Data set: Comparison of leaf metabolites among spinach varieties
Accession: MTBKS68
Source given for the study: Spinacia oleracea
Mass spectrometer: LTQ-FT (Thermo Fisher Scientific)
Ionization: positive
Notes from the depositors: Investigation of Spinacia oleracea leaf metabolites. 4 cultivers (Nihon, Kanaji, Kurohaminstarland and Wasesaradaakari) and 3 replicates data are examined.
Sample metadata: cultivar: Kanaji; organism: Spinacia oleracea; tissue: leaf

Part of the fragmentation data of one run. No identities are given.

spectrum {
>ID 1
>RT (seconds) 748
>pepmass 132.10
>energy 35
M/Z,I
86.29,100
}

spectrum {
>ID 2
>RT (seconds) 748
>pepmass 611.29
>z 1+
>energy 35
M/Z,I
195.02,14
196.19,9
236.20,7
366.17,8
367.13,10
369.22,8
370.17,12
397.16,35
398.27,61
399.26,79
436.32,6
437.22,8
438.29,9
448.11,18
449.26,76
450.29,100
579.23,49
594.30,6
}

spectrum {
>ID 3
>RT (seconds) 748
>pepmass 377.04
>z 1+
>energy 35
M/Z,I
307.97,31
308.99,100
}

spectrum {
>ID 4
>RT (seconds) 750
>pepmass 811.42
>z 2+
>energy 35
M/Z,I
666.52,15
680.23,53
680.93,14
722.82,10
723.45,5
728.11,7
736.77,100
737.49,25
788.42,22
793.26,5
794.02,9
1065.57,4
1066.55,7
1164.49,10
1165.58,18
1166.60,6
1221.59,5
1222.60,9
}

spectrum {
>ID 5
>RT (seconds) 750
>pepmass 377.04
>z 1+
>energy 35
M/Z,I
308.04,38
308.97,100
}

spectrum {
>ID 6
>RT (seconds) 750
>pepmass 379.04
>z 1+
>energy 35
M/Z,I
309.99,33
310.95,100
}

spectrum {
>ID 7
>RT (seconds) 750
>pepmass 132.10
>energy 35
M/Z,I
86.27,100
}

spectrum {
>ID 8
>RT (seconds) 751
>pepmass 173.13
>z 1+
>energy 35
M/Z,I
59.32,16
69.34,8
99.21,10
114.42,9
117.22,12
127.22,30
130.25,19
131.35,33
132.16,62
143.23,23
145.28,25
150.10,23
152.41,67
155.15,100
156.17,47
158.20,6
161.07,15
164.18,40
}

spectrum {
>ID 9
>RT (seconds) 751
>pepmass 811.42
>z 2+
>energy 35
M/Z,I
666.14,22
667.00,5
679.80,24
680.48,67
722.72,13
723.42,5
728.05,10
736.45,59
737.12,100
788.46,25
793.25,11
794.05,10
1065.44,7
1066.44,8
1164.48,14
1165.48,23
1221.53,6
1222.51,10
}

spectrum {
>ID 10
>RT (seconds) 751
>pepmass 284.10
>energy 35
M/Z,I
152.16,100
}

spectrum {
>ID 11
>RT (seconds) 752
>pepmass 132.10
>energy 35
M/Z,I
86.27,100
}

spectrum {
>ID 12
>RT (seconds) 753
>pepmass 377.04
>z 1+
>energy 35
M/Z,I
308.02,34
309.00,100
}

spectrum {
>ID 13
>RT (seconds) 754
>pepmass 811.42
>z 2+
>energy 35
M/Z,I
666.22,12
680.25,56
680.88,18
722.95,17
728.10,7
736.75,100
737.53,31
788.49,22
793.25,9
794.11,9
1065.49,5
1066.44,9
1164.49,9
1165.50,20
1166.61,6
1221.55,4
1222.52,8
1223.63,4
}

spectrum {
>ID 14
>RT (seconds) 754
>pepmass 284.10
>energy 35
M/Z,I
152.17,100
}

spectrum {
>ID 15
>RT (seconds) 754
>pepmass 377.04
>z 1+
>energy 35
M/Z,I
307.98,34
308.96,100
}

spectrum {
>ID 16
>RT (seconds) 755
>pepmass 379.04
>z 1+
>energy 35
M/Z,I
309.96,31
310.97,100
}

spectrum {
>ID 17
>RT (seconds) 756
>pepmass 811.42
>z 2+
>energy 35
M/Z,I
666.40,14
680.16,36
680.97,15
722.77,9
723.45,3
728.03,7
736.91,100
737.98,5
788.48,20
793.62,6
995.46,4
1065.51,3
1066.48,5
1164.68,7
1165.53,13
1166.52,5
1222.51,5
1223.66,3
}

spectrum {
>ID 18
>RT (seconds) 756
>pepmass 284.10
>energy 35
M/Z,I
152.16,100
}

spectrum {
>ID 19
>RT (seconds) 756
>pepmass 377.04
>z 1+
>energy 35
M/Z,I
307.95,31
308.94,100
}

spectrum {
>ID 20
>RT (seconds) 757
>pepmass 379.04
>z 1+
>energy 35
M/Z,I
310.00,30
310.96,100
}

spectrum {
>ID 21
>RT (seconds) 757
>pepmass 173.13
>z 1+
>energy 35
M/Z,I
59.35,7
69.29,12
99.24,15
117.17,15
127.11,34
128.26,7
130.39,11
131.47,26
132.19,49
145.26,35
149.21,10
150.32,8
152.51,82
155.14,100
156.25,46
158.64,7
161.04,20
164.12,37
}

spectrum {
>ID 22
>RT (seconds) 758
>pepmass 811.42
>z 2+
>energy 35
M/Z,I
665.74,5
666.46,14
680.20,44
680.91,17
723.01,15
728.06,5
736.34,16
736.99,100
737.97,4
788.51,22
793.61,11
1065.53,4
1066.53,7
1164.58,9
1165.53,14
1166.57,5
1221.51,4
1222.52,6
}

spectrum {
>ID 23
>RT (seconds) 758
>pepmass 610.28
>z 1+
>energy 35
M/Z,I
174.23,3
195.22,15
196.26,4
236.13,6
237.26,6
365.30,8
366.31,12
368.21,10
369.30,10
397.29,49
398.32,100
436.13,7
437.20,8
448.19,44
449.23,97
578.23,36
592.39,3
593.28,5
}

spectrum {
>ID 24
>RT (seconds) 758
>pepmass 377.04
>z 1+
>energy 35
M/Z,I
308.04,38
308.99,100
}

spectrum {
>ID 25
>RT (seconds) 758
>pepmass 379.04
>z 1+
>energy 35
M/Z,I
309.99,34
311.08,100
}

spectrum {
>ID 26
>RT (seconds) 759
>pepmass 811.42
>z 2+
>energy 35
M/Z,I
666.18,15
666.82,4
680.19,41
680.97,16
722.84,14
727.99,5
736.37,21
736.99,100
737.93,5
788.32,13
789.16,5
793.58,13
1065.53,4
1066.55,8
1164.68,12
1165.53,17
1166.59,4
1222.66,7
}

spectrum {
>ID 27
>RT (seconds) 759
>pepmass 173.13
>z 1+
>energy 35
M/Z,I
59.38,9
69.36,16
99.22,23
117.28,20
127.10,50
129.15,13
130.20,16
131.16,35
132.19,70
145.14,36
152.19,54
152.81,19
155.08,100
156.14,42
161.09,14
161.69,31
164.13,48
164.80,9
}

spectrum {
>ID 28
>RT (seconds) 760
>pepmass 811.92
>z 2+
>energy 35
M/Z,I
666.74,13
680.13,22
680.96,52
723.17,18
728.60,5
736.63,30
737.45,100
788.95,25
793.76,6
794.42,9
802.52,4
1066.50,6
1067.44,6
1164.51,7
1165.51,10
1166.52,13
1222.41,5
1223.43,10
}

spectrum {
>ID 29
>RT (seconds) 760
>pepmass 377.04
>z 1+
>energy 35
M/Z,I
307.92,29
309.01,100
}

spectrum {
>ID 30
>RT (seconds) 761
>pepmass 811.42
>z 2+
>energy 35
M/Z,I
666.16,12
666.97,4
680.37,57
722.79,13
723.45,4
728.19,5
736.92,100
737.88,4
788.26,10
788.98,5
793.82,9
1065.36,3
1066.41,6
1164.47,8
1165.50,16
1166.55,6
1221.56,3
1222.52,8
}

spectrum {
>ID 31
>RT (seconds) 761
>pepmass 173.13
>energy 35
M/Z,I
59.34,15
69.29,11
99.25,20
115.15,14
117.20,18
127.26,36
130.41,23
131.33,26
132.11,77
145.26,34
150.35,12
152.15,100
152.76,66
155.05,97
156.19,32
160.84,38
161.50,25
164.24,53
}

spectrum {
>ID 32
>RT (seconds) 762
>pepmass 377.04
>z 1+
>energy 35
M/Z,I
307.96,33
308.94,100
}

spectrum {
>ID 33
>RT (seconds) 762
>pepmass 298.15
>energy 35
M/Z,I
119.19,75
136.26,6
152.27,3
163.14,4
166.21,20
226.20,4
244.38,4
245.15,34
252.35,7
253.31,4
261.87,7
262.79,58
266.37,5
268.28,4
279.12,15
279.73,15
280.54,100
289.04,21
}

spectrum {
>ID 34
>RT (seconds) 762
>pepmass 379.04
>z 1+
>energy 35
M/Z,I
309.98,31
310.96,100
}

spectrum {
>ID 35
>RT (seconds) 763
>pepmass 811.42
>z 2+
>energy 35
M/Z,I
666.18,12
666.87,4
680.17,48
680.89,14
722.75,13
723.40,5
727.94,5
736.86,100
737.88,4
788.27,16
788.96,6
793.50,9
1065.36,4
1066.40,6
1164.62,10
1165.55,18
1166.54,6
1222.57,7
}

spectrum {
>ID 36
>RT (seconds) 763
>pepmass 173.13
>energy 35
M/Z,I
59.33,12
69.17,15
77.39,11
99.22,42
117.13,41
127.05,53
128.43,17
130.34,12
131.37,30
132.15,62
145.27,23
150.16,9
151.37,14
152.44,61
155.13,100
156.15,53
161.27,13
164.30,50
}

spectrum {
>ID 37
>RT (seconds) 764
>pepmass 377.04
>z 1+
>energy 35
M/Z,I
308.04,33
309.07,100
}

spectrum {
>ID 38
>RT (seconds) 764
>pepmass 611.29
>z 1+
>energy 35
M/Z,I
195.25,13
196.22,7
237.20,6
366.24,9
367.22,12
369.16,10
370.18,9
397.23,29
398.20,60
399.23,80
436.35,8
437.26,9
438.16,6
448.13,21
449.22,67
450.14,100
579.22,41
593.20,7
}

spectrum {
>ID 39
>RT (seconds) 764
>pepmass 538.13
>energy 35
M/Z,I
231.13,7
306.03,14
317.06,6
334.02,100
409.01,61
520.04,14
}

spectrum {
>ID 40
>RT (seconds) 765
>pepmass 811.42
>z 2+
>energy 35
M/Z,I
666.19,14
680.36,60
681.33,5
722.79,9
723.45,5
727.85,5
736.28,16
736.98,100
737.85,6
788.27,14
788.94,8
793.73,11
995.46,4
1066.49,7
1164.76,11
1165.56,14
1166.45,6
1222.44,8
}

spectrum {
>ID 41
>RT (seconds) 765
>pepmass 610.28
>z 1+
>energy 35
M/Z,I
195.19,19
196.26,5
224.21,5
236.21,8
237.22,4
365.21,7
366.23,13
368.18,6
369.16,13
397.26,68
398.26,86
436.25,8
437.23,14
448.23,69
449.22,100
577.31,9
578.37,39
592.23,4
}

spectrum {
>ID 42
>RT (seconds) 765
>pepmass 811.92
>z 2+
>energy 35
M/Z,I
666.31,6
667.16,8
680.13,23
680.84,33
681.47,8
723.19,14
728.86,4
737.18,100
737.91,20
788.95,21
794.10,10
802.64,4
1066.47,4
1164.57,5
1165.57,10
1166.50,14
1167.56,4
1223.59,4
}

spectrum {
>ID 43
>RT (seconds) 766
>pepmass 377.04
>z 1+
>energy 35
M/Z,I
308.04,36
309.05,100
}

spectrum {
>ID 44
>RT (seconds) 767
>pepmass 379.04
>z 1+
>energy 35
M/Z,I
309.98,32
310.98,100
}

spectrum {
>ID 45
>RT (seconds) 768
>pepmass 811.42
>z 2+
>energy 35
M/Z,I
666.35,21
680.23,59
680.99,19
722.84,14
723.51,6
728.42,4
736.73,100
737.43,44
788.52,25
793.79,15
995.45,5
1065.44,6
1066.45,9
1164.67,13
1165.53,21
1166.56,7
1221.52,3
1222.56,10
}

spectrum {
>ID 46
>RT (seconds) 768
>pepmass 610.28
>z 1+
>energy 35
M/Z,I
195.16,17
196.20,6
236.22,8
237.23,5
365.22,14
366.21,11
368.22,8
369.18,10
397.22,67
398.22,100
435.36,4
436.17,9
437.29,14
448.22,70
449.22,96
577.22,7
578.23,39
592.34,4
}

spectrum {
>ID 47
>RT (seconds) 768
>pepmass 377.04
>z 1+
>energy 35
M/Z,I
308.01,32
309.01,100
}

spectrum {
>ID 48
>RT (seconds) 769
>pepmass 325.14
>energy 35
M/Z,I
118.24,2
145.22,100
163.15,10
268.16,49
269.24,10
}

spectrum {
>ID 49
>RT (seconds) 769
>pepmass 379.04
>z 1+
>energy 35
M/Z,I
309.98,34
310.95,100
}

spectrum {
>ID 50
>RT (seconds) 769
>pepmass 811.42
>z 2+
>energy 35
M/Z,I
666.15,14
666.89,6
680.21,47
680.95,12
722.81,13
728.03,6
736.91,100
779.87,3
788.32,15
788.99,7
793.51,9
801.94,4
995.47,4
1066.46,6
1164.56,6
1165.55,18
1166.56,5
1222.48,7
}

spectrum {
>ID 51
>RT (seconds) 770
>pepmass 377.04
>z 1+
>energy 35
M/Z,I
308.00,28
308.99,100
}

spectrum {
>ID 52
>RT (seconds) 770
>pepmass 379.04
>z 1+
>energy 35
M/Z,I
310.00,31
310.97,100
}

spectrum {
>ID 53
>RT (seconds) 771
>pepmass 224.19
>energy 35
M/Z,I
121.27,4
122.21,6
164.55,4
165.38,9
168.10,3
172.75,3
178.13,14
180.43,3
182.43,3
183.19,19
193.06,6
196.14,8
203.28,3
206.23,21
207.15,100
208.34,7
209.00,4
215.57,8
}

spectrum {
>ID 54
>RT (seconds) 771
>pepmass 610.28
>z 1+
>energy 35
M/Z,I
195.17,18
196.13,7
236.14,8
237.26,5
365.20,8
366.20,11
368.29,12
369.23,9
397.24,67
398.22,96
435.17,4
436.12,9
437.14,11
448.20,64
449.15,100
577.29,6
578.33,31
593.37,3
}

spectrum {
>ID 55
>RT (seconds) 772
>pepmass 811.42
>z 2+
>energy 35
M/Z,I
666.15,12
666.92,5
680.24,40
680.92,13
722.85,12
723.69,3
728.45,3
736.90,100
737.96,3
788.35,13
788.96,7
793.63,8
801.99,4
1066.49,6
1164.47,6
1165.57,19
1166.68,5
1222.51,7
}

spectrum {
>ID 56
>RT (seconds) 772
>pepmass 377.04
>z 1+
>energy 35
M/Z,I
308.05,40
308.95,100
312.14,3
}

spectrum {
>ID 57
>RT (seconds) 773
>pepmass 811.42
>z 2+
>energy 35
M/Z,I
666.27,12
679.73,11
680.48,51
681.31,5
722.79,10
723.47,5
728.00,5
736.36,19
737.01,100
737.91,6
788.47,22
793.62,8
1065.41,6
1066.45,5
1164.68,8
1165.55,15
1166.56,4
1222.49,7
}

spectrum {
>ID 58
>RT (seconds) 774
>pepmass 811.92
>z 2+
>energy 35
M/Z,I
666.56,19
680.18,29
680.90,51
722.81,9
723.50,12
728.66,6
736.81,47
737.43,100
788.96,29
794.10,16
1066.59,5
1067.47,5
1164.56,7
1165.51,14
1166.49,19
1167.65,4
1222.41,5
1223.48,8
}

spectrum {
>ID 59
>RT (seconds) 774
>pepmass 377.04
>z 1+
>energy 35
M/Z,I
307.99,34
308.98,100
}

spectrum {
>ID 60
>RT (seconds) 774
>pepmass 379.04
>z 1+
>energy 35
M/Z,I
309.96,30
310.96,100
}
